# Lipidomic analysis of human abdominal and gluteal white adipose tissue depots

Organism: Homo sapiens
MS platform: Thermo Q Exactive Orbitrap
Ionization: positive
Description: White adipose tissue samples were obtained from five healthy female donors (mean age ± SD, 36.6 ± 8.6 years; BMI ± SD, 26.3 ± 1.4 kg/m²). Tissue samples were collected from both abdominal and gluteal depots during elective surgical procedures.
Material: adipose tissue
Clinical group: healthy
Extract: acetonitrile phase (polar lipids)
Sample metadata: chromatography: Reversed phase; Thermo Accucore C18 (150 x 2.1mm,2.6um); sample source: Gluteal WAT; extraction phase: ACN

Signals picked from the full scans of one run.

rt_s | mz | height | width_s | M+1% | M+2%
1859 | 613.5613 | 7.3e4 | 689 | - | -
1859 | 263.1647 | 7.3e4 | 24 | - | -
1859 | 325.2377 | 6.4e4 | 64 | - | -
1859 | 664.8874 | 5.9e4 | 37 | - | -
1859 | 367.2466 | 5.6e4 | 48 | - | -
1861 | 314.2779 | 8.2e4 | 828 | - | -
1861 | 546.9159 | 7.4e4 | 226 | - | -
1861 | 684.4909 | 6.5e4 | 111 | - | -
1861 | 329.3614 | 6.4e4 | 42 | - | -
1864 | 480.8419 | 2.6e5 | 441 | - | -
1864 | 601.5243 | 6.8e4 | 40 | - | -
1864 | 502.4114 | 6.5e4 | 72 | - | -
1864 | 701.7953 | 5.9e4 | 13 | - | -
1867 | 308.2802 | 1.2e5 | 893 | - | -
1867 | 684.6138 | 5.6e4 | 16 | - | -
1867 | 774.2756 | 5.5e4 | 19 | - | -
1867 | 803.5444 | 5.4e4 | 40 | - | -
1869 | 396.3679 | 2.1e5 | 817 | - | -
1869 | 429.2621 | 1.8e5 | 345 | - | -
1869 | 880.7632 | 7.3e4 | 149 | - | -
1869 | 303.2901 | 5.9e4 | 32 | - | -
1869 | 601.4724 | 5.6e4 | 32 | - | -
1869 | 313.1627 | 5.2e4 | 53 | - | -
1872 | 251.0008 | 2.6e5 | 646 | - | -
1872 | 253.1805 | 1.1e5 | 529 | - | -
1872 | 592.5426 | 9.7e4 | 782 | - | -
1872 | 537.1677 | 9.3e4 | 441 | - | -
1872 | 408.9176 | 6.7e4 | 19 | - | -
1875 | 505.8643 | 2.6e5 | 1082 | - | -
1875 | 618.3500 | 2.1e5 | 822 | - | -
1875 | 420.3199 | 1.6e5 | 478 | - | -
1875 | 298.2462 | 6.9e4 | 178 | - | -
1875 | 600.8898 | 6.4e4 | 50 | - | -
1875 | 682.8905 | 5.5e4 | 32 | - | -
1877 | 586.5422 | 1.9e5 | 809 | - | -
1877 | 370.1293 | 1.7e5 | 678 | - | -
1877 | 333.3006 | 9.6e4 | 1238 | - | -
1877 | 808.7536 | 6.9e4 | 120 | - | -
1880 | 313.3665 | 1.6e5 | 1324 | - | -
1880 | 364.3428 | 1.1e5 | 1300 | - | -
